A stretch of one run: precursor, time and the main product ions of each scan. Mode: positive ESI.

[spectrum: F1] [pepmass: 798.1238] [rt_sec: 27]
           m/z    intensidade
      160.0748            100
      161.0782             10
      177.1015              7
      622.0280             18
      623.0342              2
$$$$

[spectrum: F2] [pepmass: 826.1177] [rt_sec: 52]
           m/z    intensidade
      146.0592              3
      188.0696             29
      189.0726              3
      205.0957              9
      622.0288            100
      623.0312             12
$$$$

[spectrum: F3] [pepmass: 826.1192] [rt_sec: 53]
           m/z    intensidade
      146.0572              3
      188.0698             31
      189.0727              4
      205.0960              8
      622.0279            100
      623.0311             11
$$$$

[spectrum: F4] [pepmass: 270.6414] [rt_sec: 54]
           m/z    intensidade
       86.0990             10
       87.1013              5
       88.0390              5
       93.0460              7
      102.9788              5
      108.0519              5
      109.0766              7
      110.0711             84
      111.0740             11
      120.0564             10
      125.1048              6
      136.0865             20
      139.0524              5
      154.9861              5
      162.0679             10
      164.0824              6
      165.0779             27
      166.0769              7
      180.0765             27
      189.0734             16
      190.0604             49
      190.0875             10
      193.0677             13
      207.0841             14
      208.0696             12
      211.0270              6
      217.0852              7
      220.8800              5
      225.0969             84
      227.0993              5
      235.0817             32
      236.0656             40
      237.0671              9
      246.1357              6
      253.0922            100
      254.0938             32
$$$$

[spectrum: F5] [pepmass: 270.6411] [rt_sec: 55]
           m/z    intensidade
       83.0752              6
       94.0524              6
       95.0616              7
      100.9915              5
      108.0531             10
      110.0722            100
      111.0755              8
      120.0528              5
      134.0735              6
      136.0852             45
      162.0650              9
      164.1189              4
      165.0778             29
      166.0817              5
      167.0620             10
      172.0527              6
      174.0632              5
      175.9950              5
      180.0772             27
      181.1067              6
      183.1678              4
      189.0767             12
      190.0604             40
      191.0619              9
      203.9424              4
      207.0886              7
      209.0782              4
      217.0748             13
      225.0962             47
      227.1754              4
      235.0793             18
      236.0669             29
      243.0910              4
      253.0923             76
      254.0917              6
      255.1024              5
$$$$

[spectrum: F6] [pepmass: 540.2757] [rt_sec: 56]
           m/z    intensidade
      110.0720             12
      116.0893              5
      132.9904              7
      166.0599             10
      180.0737              8
      181.1571              7
      185.1606              7
      209.1377              8
      225.0947             11
      253.0923            100
      283.0312              5
      297.7980              5
      307.1644              6
      335.1741              5
      350.0029              5
      352.1601             39
      360.8926              5
      384.9801              7
      386.0032              5
      391.9622              8
      401.3791              6
      438.2568              6
      449.0804              6
      471.1231              7
      476.7208              5
      540.2834              7
$$$$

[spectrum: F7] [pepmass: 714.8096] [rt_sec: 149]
           m/z    intensidade
       95.0492              8
      121.0278             37
      129.0202              6
      144.0599              7
      144.1086              8
      167.0334             11
      169.0625              7
      179.0326             19
      185.0922              7
      186.0767             19
      188.0562              9
      197.0463             33
      198.0354             19
      199.1052             14
      204.0846             18
      215.0535             25
      216.0598              7
      246.1165              7
      252.1322              8
      270.1396             10
      272.0721             24
      281.1166              7
      290.0846            100
      291.0862             13
      298.1660             10
      299.1905              7
      301.0754             22
      323.0574             17
      324.0750              8
      325.0531             11
      339.1836              8
      425.1943              7
      442.2003              9
      459.2135             30
      460.2220             21
      663.3450              7
$$$$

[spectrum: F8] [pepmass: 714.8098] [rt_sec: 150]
           m/z    intensidade
      121.0284             11
      126.0543             13
      138.0535              6
      144.0660              6
      151.0376              6
      154.0471              7
      167.0321             17
      170.0794              7
      185.0918             13
      186.0747             26
      196.0587             10
      197.0447             39
      198.0388             13
      199.1046              8
      200.0522              5
      204.0870             12
      214.0715              5
      215.0551             10
      216.0492              5
      224.0505              6
      232.0825              5
      252.1322              6
      270.1419              9
      272.0788             12
      290.0855            100
      291.0865              9
      301.0739              7
      308.0965             22
      323.0585              5
      384.1859              6
      395.2290              6
      424.1839              5
      441.2083             11
      459.2191             80
      460.2162             11
      496.2758              6
$$$$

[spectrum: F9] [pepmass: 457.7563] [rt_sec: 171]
           m/z    intensidade
       89.0446              7
      102.0569             14
      115.0763              7
      120.0758             10
      129.1010             27
      167.0799             12
      169.1080             20
      173.1304             25
      183.1133             21
      187.1233             10
      195.0650              9
      197.1046              8
      200.1445             11
      201.1235              7
      216.9746              8
      228.0482              7
      228.1318             18
      229.1180             22
      231.0811              7
      254.8945              7
      261.1528              7
      283.1933              7
      294.1356              9
      299.2131             21
      302.1810              8
      304.9736              7
      327.2163              7
      345.2285              8
      353.2316             11
      370.2506             30
      371.2568             12
      373.1140              9
      421.2158             19
      422.2036              7
      425.2225             17
      442.2405            100
$$$$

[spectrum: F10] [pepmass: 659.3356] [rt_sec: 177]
           m/z    intensidade
      172.0709             55
      200.1373             33
      216.0961             26
      226.0798            100
      240.1324             26
      244.0906             37
      245.1845             35
      269.0866             38
      283.1044             40
      285.1518             22
      286.1174             26
      301.1131             49
      334.1154             28
      335.1002             92
      336.0994             29
      352.1231             90
      353.1101             50
      369.1534             38
      370.1342             25
      379.1405             23
      380.1196             55
      397.1467             74
      398.1315             65
      399.2009             24
      415.1594             57
      416.1496             29
      448.1835             36
      466.1860             22
      483.2188             31
      493.2028             26
      500.2485             24
      510.2306             49
      511.2135             61
      512.2156             26
      528.2405             81
      659.3329             52
$$$$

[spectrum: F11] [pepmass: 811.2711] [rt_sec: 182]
           m/z    intensidade
      136.0743             26
      145.0591             12
      159.0735             19
      170.0454             14
      173.1278             11
      187.0712             35
      199.1069             17
      201.1193             13
      203.0679             11
      205.0806            100
      279.0985             16
      286.0992             14
      296.1219             20
      298.1361             11
      302.0959             23
      314.1338             33
      316.1454             17
      346.0863             16
      373.1730             11
      383.1545             27
      395.1238             13
      399.1150             13
      401.1646             23
      405.1997             11
      417.1277             39
      486.2587             13
      514.2513             16
      552.1972             22
      580.1897             18
      629.2794             55
      677.1984             13
      695.2194             17
      718.3271             84
      719.3323             31
      796.2637             12
      806.2502             18
$$$$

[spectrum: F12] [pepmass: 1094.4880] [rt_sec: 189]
           m/z    intensidade
      118.0850              7
      120.0816              9
      175.1062             35
      189.0856             11
      217.0820             27
      232.1289             12
      271.1391             11
      274.1027             11
      289.1505             36
      318.1302              8
      331.1248              6
      334.1357              7
      346.1227              6
      418.1877             19
      429.1630              7
      447.1685              6
      487.2135              7
      505.2243             47
      562.2014             14
      618.3058             11
      690.2921              6
      712.8309              8
      747.3123              7
      762.3246              6
      762.8307              9
      765.3799             11
      811.8610             11
      812.3643              8
      820.8683            100
      821.3678             80
      821.8741             47
      822.3791             20
      876.3523             18
      877.3637             10
      951.4460              6
     1023.4271             12
$$$$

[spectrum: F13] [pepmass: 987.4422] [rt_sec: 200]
           m/z    intensidade
      213.0850             12
      217.0817             10
      231.0963             18
      240.1339              5
      314.1281              9
      355.1602             14
      411.1703              6
      411.2239              6
      429.1587             25
      433.1534              6
      482.2555              6
      498.1766              8
      498.2106              6
      516.1890             17
      537.2623              7
      553.3005              6
      627.2264              9
      628.2232              6
      644.0178              5
      645.2401             12
      646.2434              7
      668.3265              8
      682.3329              6
      746.2915             13
      747.2847              6
      764.2934            100
      765.2972             40
      766.2997              7
      781.4048              9
      782.4074              7
      798.3683              9
      822.8616              5
      863.3625             10
      864.3789              6
      868.4374             11
      869.4263              6
$$$$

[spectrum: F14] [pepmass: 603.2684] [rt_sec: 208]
           m/z    intensidade
      227.0580             19
      245.0684             35
      246.0711              3
      263.0791             81
      264.0820              8
      281.0894              9
      415.1628            100
      416.1666             20
      417.1682              3
      433.1737              6
$$$$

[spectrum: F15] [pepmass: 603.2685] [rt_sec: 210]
           m/z    intensidade
      227.0583             17
      228.0588              4
      233.0733              4
      245.0691             45
      245.1347              2
      263.0798            100
      264.0816             10
      265.0825              7
      281.0895              8
      319.0260              3
      391.0111              2
      397.1574              2
      415.1639             82
      416.1663             18
      433.1722              8
      434.1803              2
      457.1784              2
      493.1149              3
$$$$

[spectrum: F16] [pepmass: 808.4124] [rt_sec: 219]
           m/z    intensidade
       86.0984             21
      132.1014             27
      181.0639             14
      199.0734             15
      200.1400             19
      201.1245             19
      215.1354             22
      216.0972             53
      226.0825             40
      227.0652             31
      243.1293             19
      244.0914            100
      245.0788             20
      247.1268             46
      339.1687             14
      340.1475             15
      357.1766             52
      358.1298             19
      358.1629             27
      443.2198             15
      471.2329             17
      472.2115             15
      498.2649             14
      529.2814             21
      538.3033             14
      555.7795             15
      556.2875             16
      564.3008             18
      565.2796             14
      620.8202             17
      657.3508             37
      685.3484             16
      742.8704             14
      743.3641             19
      770.4355             28
      808.4138             13
$$$$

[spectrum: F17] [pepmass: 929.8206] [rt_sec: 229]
           m/z    intensidade
      171.1095              9
      175.1249              9
      199.1078             13
      201.1214              9
      228.1405              9
      272.1210              8
      272.1714             61
      299.2182              8
      327.2141            100
      333.0592             33
      344.1487             14
      355.0404              8
      371.2448             17
      372.2542             12
      415.1737              7
      457.1967             10
      475.7414              8
      511.2608             36
      511.7635             18
      541.3408             28
      570.2709              8
      611.2983             21
      611.7971             12
      619.8481             35
      620.3406             29
      620.8365              7
      669.4084             15
      676.8979             10
      698.3342              9
      718.3439             22
      718.8517             31
      749.4070              7
      774.8917             16
      775.3854             12
      895.3848             13
      912.5234              8
$$$$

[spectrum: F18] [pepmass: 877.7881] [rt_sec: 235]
           m/z    intensidade
      129.1072             11
      143.1134             19
      171.1131             16
      199.1117             11
      215.1000             18
      225.1308             11
      231.0944             17
      272.1693            100
      273.1716             23
      310.1412             23
      348.1593             13
      371.2368             64
      372.2391             21
      423.1902             12
      439.6801             11
      448.1942             17
      457.1941             22
      457.2264             20
      541.3378             35
      542.3575             13
      571.2823             11
      619.8500             54
      620.3372             39
      620.8394             13
      631.7875             10
      640.2911             13
      652.3788             10
      667.3060             11
      669.4012             36
      670.4075             11
      676.3888             11
      695.3138             19
      696.3144             16
      697.3126             10
      766.3430             16
      782.4785             10
$$$$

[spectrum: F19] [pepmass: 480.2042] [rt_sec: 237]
           m/z    intensidade
      120.0113              4
      133.0635              5
      135.0795             86
      136.0840             16
      147.0784              3
      159.0824              4
      165.0372              4
      171.0792              4
      173.0945             10
      174.1032              4
      175.1112              5
      177.0918              6
      178.0506              2
      191.1056              5
      193.0827              4
      205.0659              7
      207.0828             14
      209.1155            100
      210.1190             12
      223.0763             12
      233.1132              5
      239.0776              2
      241.0742              3
      251.1270              8
      277.0953              8
      283.1004              4
      329.1013              3
      373.1406              5
      399.1594              3
      480.2051              7
$$$$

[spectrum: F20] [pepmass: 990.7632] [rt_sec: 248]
           m/z    intensidade
      129.1009             37
      169.0962             42
      169.1347             16
      183.1469             16
      186.0837             22
      187.1075             20
      215.1028             75
      236.0635             15
      239.1182             17
      257.1638             16
      276.1698             15
      282.1713             24
      283.1401             57
      284.1349             18
      312.1672             15
      328.1855             28
      354.1642             19
      368.1899             16
      379.2350             16
      394.1720             17
      411.1968             79
      412.2064             18
      423.2333             18
      441.2420             23
      607.3135             18
      738.3789             33
      751.8904             17
      760.3883             23
      904.7028             30
      908.7175            100
      908.9684             72
      909.2214             40
      909.4760             20
      937.2343             17
      986.2797             15
      990.7652             64
$$$$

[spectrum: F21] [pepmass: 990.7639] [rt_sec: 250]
           m/z    intensidade
      110.0714             21
      129.1027             47
      172.1067             27
      183.1514             20
      186.0866             28
      187.1057             19
      211.1449             32
      215.1012             81
      240.0962             18
      255.1436             27
      257.1239             19
      276.1708             20
      282.1802             20
      283.1380             85
      300.1692             37
      314.1458             18
      328.1873             38
      354.1663             16
      383.2028             29
      394.1703             18
      411.1969            100
      412.2036             24
      441.2533             32
      610.3200             18
      738.3776             62
      739.3888             17
      760.3680             29
      760.8957             16
      904.4617             19
      908.7184             80
      908.9673             77
      909.2098             39
      909.4677             48
      937.4874             29
      951.9652             17
      990.7618             48
$$$$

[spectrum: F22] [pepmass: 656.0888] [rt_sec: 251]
           m/z    intensidade
       84.0862              5
       87.0529              6
      108.0122              5
      129.0997             16
      141.1068              8
      155.1124              6
      159.0884              6
      167.0238              6
      167.0842              6
      168.0885              5
      169.1332              9
      184.1093              6
      187.1422             17
      201.1223            100
      202.1280              8
      208.9623              6
      215.1342              7
      226.1191              8
      246.1108             17
      252.9822              6
      254.1478              7
      312.1554              7
      313.1667              6
      316.1573              6
      323.1721              7
      329.7000              7
      330.1678              8
      341.1862             11
      369.1709              6
      370.2211              7
      426.1888              7
      539.2493             11
      543.9736              6
      569.6313              6
      622.0278              9
      627.3238              6
$$$$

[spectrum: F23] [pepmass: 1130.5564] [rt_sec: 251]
           m/z    intensidade
      173.1286              6
      187.1439             11
      215.1361             23
      231.1651              8
      243.1318              7
      270.1095              9
      288.1501              7
      325.1838              6
      344.1810             62
      345.1827              9
      385.1368             15
      424.2571              7
      426.1628              6
      444.1729             36
      457.2622             22
      458.2675              8
      532.2006              9
      619.2326             12
      655.2642              7
      671.2593              6
      678.2800              5
      688.2571             14
      706.2716              8
      768.3530             14
      769.3491              6
      819.3539              7
      867.4171             22
      868.4181             12
      900.4285             17
      901.4265              8
      918.4228              6
      936.4300            100
      937.4391             49
      938.4274             15
     1035.5031             24
     1036.5011             16
$$$$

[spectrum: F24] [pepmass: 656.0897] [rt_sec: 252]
           m/z    intensidade
       84.0852              6
      129.1012             13
      141.1025              5
      172.0712              5
      173.1259              6
      183.1121              6
      184.0963              4
      187.1449             13
      199.0703              5
      200.1041             11
      201.1223            100
      202.1216              7
      213.0844              8
      215.1372             10
      218.1484             13
      226.1102              5
      226.1476              4
      228.0942             10
      229.1160              7
      243.1317              5
      244.1269             12
      245.1307              6
      246.1060             15
      254.1530              5
      273.1241              5
      313.1849              6
      330.1668              6
      333.1757              6
      334.1737              4
      341.1790             16
      342.1837              6
      385.2106              4
      454.2679              6
      462.2095              6
      470.2331              5
      622.0267              5
$$$$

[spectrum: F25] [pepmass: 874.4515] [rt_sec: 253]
           m/z    intensidade
      129.1019             17
      159.0728              4
      173.1276              6
      183.1152              5
      201.1225            100
      202.1238             10
      218.1502              8
      226.1162              6
      228.0964             13
      229.1170             33
      243.1349              6
      246.1080              8
      298.1451              5
      312.1575              4
      316.1584              5
      333.1761             12
      341.1798             26
      428.2090              4
      446.2238              4
      454.2600              7
      456.2084             11
      462.2206              5
      474.2180             10
      488.2347              4
      569.2903              6
      575.2665              4
      587.3150              4
      785.3683              4
      798.0849              7
      798.4147              5
      852.9421             12
      853.4482              8
      853.9464              6
      868.1059              4
      868.4424              6
      874.4490             53
$$$$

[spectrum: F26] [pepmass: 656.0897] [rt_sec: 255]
           m/z    intensidade
       86.0980              7
      120.0816              7
      129.1012             29
      138.0895              4
      155.1162              4
      156.1019              8
      173.1284              9
      183.1099              4
      184.0993              4
      187.1433             15
      200.1026              6
      201.1225            100
      202.1265             11
      213.0875              6
      215.1382              7
      217.0837              6
      218.1146              4
      218.1492             13
      226.1174              9
      228.0959             12
      229.1140              7
      230.1163              4
      243.1321             11
      244.1301             15
      246.1075             18
      254.1497              5
      312.1505              6
      313.1834              4
      330.1669              4
      333.1778              7
      341.1808             21
      342.1852              5
      436.2492              5
      454.2687              9
      462.2161              5
      488.2412              4
$$$$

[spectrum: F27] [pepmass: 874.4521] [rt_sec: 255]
           m/z    intensidade
      129.1009             21
      145.0575              7
      156.0982              6
      173.1274             12
      187.1405              9
      201.1228            100
      202.1295              9
      217.0811              6
      226.1145              6
      228.0996              9
      229.1162             33
      243.1258              9
      244.1285             12
      246.1091             13
      255.1016              7
      313.1968             10
      316.1457              6
      330.1657             10
      341.1793             18
      373.1767              7
      411.1904              8
      428.2128              7
      436.2597              9
      454.2683              8
      456.2079              8
      470.2285              6
      474.2132              9
      569.3229              6
      582.3621              6
      587.3066              8
      844.9366              6
      847.4143              8
      852.9429              9
      853.4572              8
      868.4561              6
      874.4481             48
$$$$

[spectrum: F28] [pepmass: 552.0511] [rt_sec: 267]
           m/z    intensidade
      120.0791            100
      129.1001             49
      132.0784             25
      142.0500             16
      143.0926             17
      159.0936             26
      166.0659             15
      174.8792             15
      185.1264             19
      187.0780             17
      217.0965             28
      222.1296             21
      230.1254             49
      234.1334             22
      235.1061             21
      241.1326             17
      248.9614             21
      258.1233             19
      267.1750             17
      293.1594             16
      313.2066             15
      332.8939             16
      349.0069             17
      363.2153             18
      407.0316             16
      413.2614             23
      462.0999             17
      473.2659             16
      478.2654             20
      484.2424             16
      500.2150             19
      512.6220             18
      515.9189             20
      520.2585             16
      536.2248             17
      537.2355             21
$$$$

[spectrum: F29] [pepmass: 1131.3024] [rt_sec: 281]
           m/z    intensidade
      136.0740              8
      138.0549             10
      173.1304              7
      185.0911             32
      252.1328             25
      311.1203             31
      330.1390             20
      348.1550             12
      371.2048             39
      372.2083             13
      398.1513              7
      399.2037             38
      458.2325              7
      470.2455              7
      477.1992              7
      495.2056            100
      496.2092             36
      497.2204              9
      503.2600              7
      535.2709             12
      553.2820             14
      559.3241              9
      567.2928             14
      622.3311             11
      623.2713             12
      650.3321             22
      651.3442              8
      786.3696             10
      787.4056              7
      804.4111             15
      805.4061             13
      818.4169             32
      819.4231             28
      820.4244              9
      823.4000              7
      972.4808             14
$$$$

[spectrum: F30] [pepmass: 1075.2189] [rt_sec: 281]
           m/z    intensidade
      252.1323             70
      308.1931             10
      321.1868             12
      329.1879              9
      371.2038             43
      372.2094              8
      388.1925              8
      397.2431             52
      398.2466             17
      399.2003             24
      400.2078              8
      406.2108              9
      451.2331             10
      458.7384              8
      503.2541              9
      551.3137             16
      583.8075             10
      622.3309              8
      648.3732            100
      649.3800             66
      650.3371             22
      650.3799             15
      651.3293              8
      686.3578             12
      722.3655              8
      759.4250              9
      786.3854             17
      787.3844             11
      790.4193             15
      804.4055             20
      805.4009             19
      818.4182             36
      819.4232             24
      944.5004              8
      972.5103             13
     1069.5341             12
$$$$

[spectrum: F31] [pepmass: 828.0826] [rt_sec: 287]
           m/z    intensidade
      120.0805             29
      129.1008             12
      131.0799             14
      141.1006             10
      159.0744             11
      169.0966             20
      200.1373             13
      201.1212             10
      214.1167              8
      216.0958              8
      228.1317             13
      234.1227              9
      240.1344             14
      246.0914              9
      258.1432            100
      259.1472             11
      317.1448             14
      357.1777             11
      368.1567              8
      386.1682             15
      404.1744             10
      409.1854              8
      426.2325             40
      427.2363             10
      481.2369             13
      499.2518             20
      517.2607              9
      554.3282             15
      555.2777             10
      590.7852              8
      598.3193             10
      616.3359             13
      683.3771             18
      730.3826             10
      812.4138             37
      813.4203             15
$$$$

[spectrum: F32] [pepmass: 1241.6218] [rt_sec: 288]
           m/z    intensidade
      169.0977             11
      258.1437             54
      259.1462              7
      317.1436              7
      368.1562              9
      386.1708             10
      426.2324             44
      427.2366             12
      481.2403             17
      489.2651             12
      499.2495             25
      500.2597              8
      517.2586             18
      518.2622              8
      554.3352             22
      555.3354              7
      588.3302              7
      598.3220             20
      599.3190              7
      616.3276             20
      617.3384              7
      683.3768             15
      730.3724              8
      812.4149             17
      813.4167             14
      859.4213              7
      860.4363              8
      877.4404             12
      878.4407             13
      925.4981              9
     1024.5046              9
     1039.5449             11
     1170.5844              6
     1171.5930              6
     1233.1075              7
     1241.6173            100
$$$$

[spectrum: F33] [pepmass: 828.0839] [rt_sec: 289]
           m/z    intensidade
      104.0523             13
      120.0817             29
      129.1023             19
      131.0821             12
      141.1034             16
      159.0767             21
      169.0965             30
      201.1229             17
      214.1161             17
      217.0996             13
      228.1346             21
      240.1332             19
      243.1332             12
      246.0928             17
      258.1443            100
      259.1473             19
      317.1473             17
      329.1801             13
      357.1736             10
      359.1752             14
      368.1468             13
      369.1747             10
      386.1687             15
      409.1845             10
      426.2357             54
      481.2454             10
      489.2623             10
      499.2502             16
      554.3398             12
      555.2798             15
      598.3210             11
      616.3289             16
      683.3625             18
      782.4083             11
      812.4160             24
      813.4199             17
$$$$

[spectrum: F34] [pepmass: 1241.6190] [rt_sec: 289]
           m/z    intensidade
      138.0534              9
      258.1438             45
      259.1518             10
      262.1156              9
      317.1387             10
      341.1823              9
      360.1865              8
      368.1600              9
      412.2294             10
      426.2415             36
      427.2318             21
      471.2531             15
      481.2404              8
      489.2609             11
      490.2661              8
      499.2484             20
      517.2582             28
      529.2928              8
      554.3290             20
      580.3040              8
      598.3248             18
      599.3057              8
      616.3260             22
      683.3781             13
      712.3526              9
      713.3586             14
      730.3727             23
      812.4196             15
      859.4400             14
      877.4410             17
      878.4615             15
     1004.0835              8
     1039.5693              8
     1111.5243             10
     1170.5917              9
     1241.6185            100
$$$$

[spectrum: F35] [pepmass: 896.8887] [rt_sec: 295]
           m/z    intensidade
      110.0746             12
      129.1021             39
      141.0987              7
      173.1270             17
      187.1383              5
      201.1237            100
      213.0800              6
      215.1393              9
      229.1153             21
      230.1215              7
      230.1512             13
      243.1321             12
      244.1298              8
      246.1153              6
      250.1859              7
      298.1409              8
      312.1538              7
      313.1783              6
      316.1507              7
      341.1806             23
      342.1917              6
      349.2147              9
      351.1810              7
      373.1739              5
      436.2565              9
      443.2506              9
      454.2667              8
      456.2088              8
      470.2301              5
      474.2114              7
      578.9631              5
      587.2990              5
      603.2935              6
      851.8880             10
      892.0112              7
      896.8868              9
$$$$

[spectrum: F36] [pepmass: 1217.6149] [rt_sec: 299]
           m/z    intensidade
      204.0858             12
      217.1168            100
      218.1194             19
      244.1382             12
      272.1614             12
      334.1876             11
      355.1234             11
      373.2181             35
      419.2266             11
      460.2514             21
      461.2642             13
      547.2861             44
      567.2068             14
      648.2956             24
      676.3263             32
      710.3448             12
      761.3763             25
      763.3588             50
      764.3652             29
      823.9159             15
      864.4033             62
      865.4157             19
      866.4166             18
      966.9730             12
      975.4789             16
      977.4846             41
      978.4871             24
     1057.9978             16
     1107.0419             23
     1107.5387             22
     1140.5494             54
     1141.5504             19
     1142.5526             12
     1163.5912             22
     1211.5929             33
     1212.5751             24
$$$$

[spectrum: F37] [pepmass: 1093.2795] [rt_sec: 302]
           m/z    intensidade
      120.0799             72
      129.1014             22
      183.0761             12
      201.1223             15
      213.0852             18
      230.1090             10
      240.1309             10
      258.1433            100
      259.1450             17
      267.1532             10
      270.1071             30
      276.1341             14
      344.1247             10
      355.1224             23
      357.1734             10
      359.1691             10
      385.1348             12
      406.1724             11
      426.2319             36
      465.6762             12
      486.2198             10
      549.1931             22
      554.3277             22
      555.3300             13
      567.2037             83
      568.2082             32
      683.3702             23
      684.3719             11
      698.2367             12
      715.2821             10
      812.4158             43
      813.4156             18
      925.4875             10
      926.4977             13
     1039.5416             16
     1040.5492             13
$$$$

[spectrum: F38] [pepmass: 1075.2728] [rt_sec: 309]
           m/z    intensidade
      120.0805            100
      121.0863             11
      129.0994             13
      136.0738             14
      169.0997             15
      173.1255             14
      186.0736             10
      200.1354             15
      201.1235             14
      214.1174             10
      216.0975             10
      240.1321             13
      258.1433             97
      259.1496             12
      262.1150             14
      270.1059             30
      276.1356             14
      283.1428             11
      297.1943             18
      329.1853             22
      359.1757             18
      372.1782             14
      426.2345             16
      427.2352             13
      472.1929             13
      554.3328             17
      582.2504             10
      683.3604             14
      715.2686             13
      802.3084             11
      812.4158             35
      813.4046             12
      915.3844             14
      925.4887             10
     1039.5410             28
     1040.5435             10
$$$$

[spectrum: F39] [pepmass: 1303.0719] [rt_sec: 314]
           m/z    intensidade
      120.0820             43
      155.0807             16
      169.0951             11
      213.0871             25
      230.1154             11
      258.1448             90
      259.1461             18
      270.1080             20
      298.1007             15
      329.1791             17
      337.1862             11
      355.1237             27
      385.1346             32
      426.2308             28
      427.2438             10
      512.2835              9
      549.1917             24
      550.1971             10
      554.3293             25
      555.3350              9
      567.2025            100
      568.2100             18
      569.2076              9
      683.3671             15
      698.2458             21
      699.2474              8
      729.3871              8
      812.4099             39
      913.3415             11
      925.4958             13
     1039.5315             16
     1040.5408             13
     1170.5828             13
     1242.2975              9
     1245.0303             11
     1245.3296              8
$$$$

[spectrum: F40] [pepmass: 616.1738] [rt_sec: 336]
           m/z    intensidade
      140.0651              3
      141.1040              3
      155.0264              3
      209.0188              3
      266.9858              3
      282.0216              3
      286.8295              4
      292.9950              3
      296.1375              3
      314.8784              3
      339.0740              3
      365.1736              4
      388.1829              3
      394.9233              3
      421.1439              3
      444.1227              3
      477.2220              3
      482.8944              3
      498.1473              6
      517.3743              3
      534.9505              3
      540.0170              3
      555.1763              6
      556.1604              3
      557.1645             50
      558.1641             25
      559.1620              4
      603.3056              3
      604.5700              3
      614.2069              3
      616.1765            100
$$$$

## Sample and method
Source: Mus musculus
MS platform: impact
This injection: health: colorectal cancer; method: C18 RP-UHPLC, Bruker Maxis Impact, positive ESI; extract: methanol-water (1:1); material: caecum tissue
Study: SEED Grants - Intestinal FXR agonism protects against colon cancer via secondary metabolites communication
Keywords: SEED Grants, Mouse, GNPS, Metabolomics
